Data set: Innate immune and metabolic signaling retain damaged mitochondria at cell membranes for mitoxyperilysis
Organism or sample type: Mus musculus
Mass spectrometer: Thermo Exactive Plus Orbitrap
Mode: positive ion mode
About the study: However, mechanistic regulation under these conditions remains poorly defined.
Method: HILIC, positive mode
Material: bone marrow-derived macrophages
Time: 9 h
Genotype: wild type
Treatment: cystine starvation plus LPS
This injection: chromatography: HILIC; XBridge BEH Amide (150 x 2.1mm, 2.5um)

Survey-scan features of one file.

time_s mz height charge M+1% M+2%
1159 854.0056 3.3e5 - - -
1159 499.9823 2.6e5 - - -
1159 730.4586 2.5e5 - - -
1159 681.1026 2.0e5 - - -
1162 607.4976 2.4e6 1 15 -
1162 566.4958 2.4e6 1 9 -
1162 120.9659 1.5e6 - - -
1162 771.5013 1.2e6 1 16 -
1162 607.9995 8.2e5 2 44 -
1162 374.1262 7.2e5 - - -
1162 467.9960 5.0e5 - - -
1162 658.9869 5.0e5 - - -
1162 813.0049 4.5e5 2 55 -
1162 740.9891 4.1e5 - - -
1162 607.4554 4.0e5 - - -
1162 772.0028 4.0e5 2 51 -
1162 660.4787 3.1e5 - - -
1162 431.9148 3.0e5 - - -
1162 270.1414 3.0e5 - - -
1162 227.1133 2.9e5 - - -
1162 812.4613 2.8e5 - - -
1162 620.1343 2.6e5 - - -
1162 677.9218 2.6e5 - - -
1162 305.9481 2.5e5 - - -
1162 173.9845 2.5e5 - - -
1162 723.9487 2.3e5 - - -
1162 362.9558 2.2e5 - - -
1162 327.0083 1.9e5 - - -
1164 648.4982 2.0e6 2 47 -
1164 124.9373 1.8e6 - - -
1164 689.4991 1.6e6 2 50 -
1164 525.4952 1.2e6 - - -
1164 812.5030 1.1e6 1 23 20
1164 566.9976 8.0e5 - - -
1164 894.5060 7.1e5 2 55 -
1164 167.9793 7.1e5 - - -
1164 648.4565 5.1e5 - - -
1164 292.1233 4.5e5 - - -
1164 370.9718 4.4e5 - - -
1164 474.9573 4.4e5 - - -
1164 556.9593 3.8e5 - - -
1164 456.1293 3.7e5 - - -
1164 525.9970 3.6e5 - - -
1164 638.9611 3.5e5 - - -
1164 248.1595 3.5e5 - - -
1164 62.9817 3.3e5 - - -
1164 538.1328 3.1e5 - - -
1164 701.4793 2.4e5 - - -
1164 614.5042 2.3e5 - - -
1164 822.9915 2.0e5 - - -
1164 439.9646 1.9e5 - - -
1164 637.4753 1.9e5 - - -
1166 268.8806 7.7e5 - - -
1166 771.4599 4.0e5 - - -
1166 289.1612 3.9e5 - - -
1166 85.0758 3.6e5 - - -
1166 415.1277 3.3e5 - - -
1166 348.9903 3.2e5 - - -
1166 327.9300 3.0e5 - - -
1166 619.4775 2.9e5 - - -
1166 720.9638 2.9e5 - - -
1166 452.9750 2.4e5 - - -
1166 484.4936 2.4e5 - - -
1166 189.0016 2.1e5 - - -
1168 731.0026 6.4e5 - - -
1168 650.1856 5.5e5 - - -
1168 576.9843 4.8e5 - - -
1168 649.5003 3.8e5 - - -
1168 186.9277 3.3e5 - - -
1168 546.2025 3.1e5 - - -
1168 364.0456 3.0e5 - - -
1168 578.4766 2.7e5 - - -
1168 537.4763 2.5e5 - - -
1168 595.9205 2.2e5 - - -
1168 607.9576 2.0e5 - - -
1171 83.0602 3.1e5 - - -
1171 82.0262 2.3e5 - - -
1171 672.1674 2.1e5 - - -
1173 660.0376 1.4e6 - - -
1173 619.0357 1.2e6 - - -
1173 104.9639 4.3e5 - - -
1175 679.1017 2.5e6 - - -
1175 657.1210 2.5e6 - - -
1175 701.0840 2.2e6 - - -
1175 723.0664 2.0e6 - - -
1175 613.1569 1.8e6 1 25 -
1175 578.0354 1.4e6 2 45 -
1175 805.0688 1.2e6 - - -
1175 701.0386 1.1e6 - - -
1175 307.0822 1.0e6 - - -
1175 262.1506 7.3e5 - - -
1175 887.0716 7.0e5 - - -
1175 284.1323 5.4e5 - - -
1175 552.1236 3.0e5 - - -
1178 306.1140 4.3e5 - - -
1178 388.1168 4.2e5 - - -
1178 470.1202 2.8e5 - - -
1178 634.1248 2.6e5 - - -
1178 790.4895 1.9e5 - - -
1180 402.1323 5.9e5 - - -
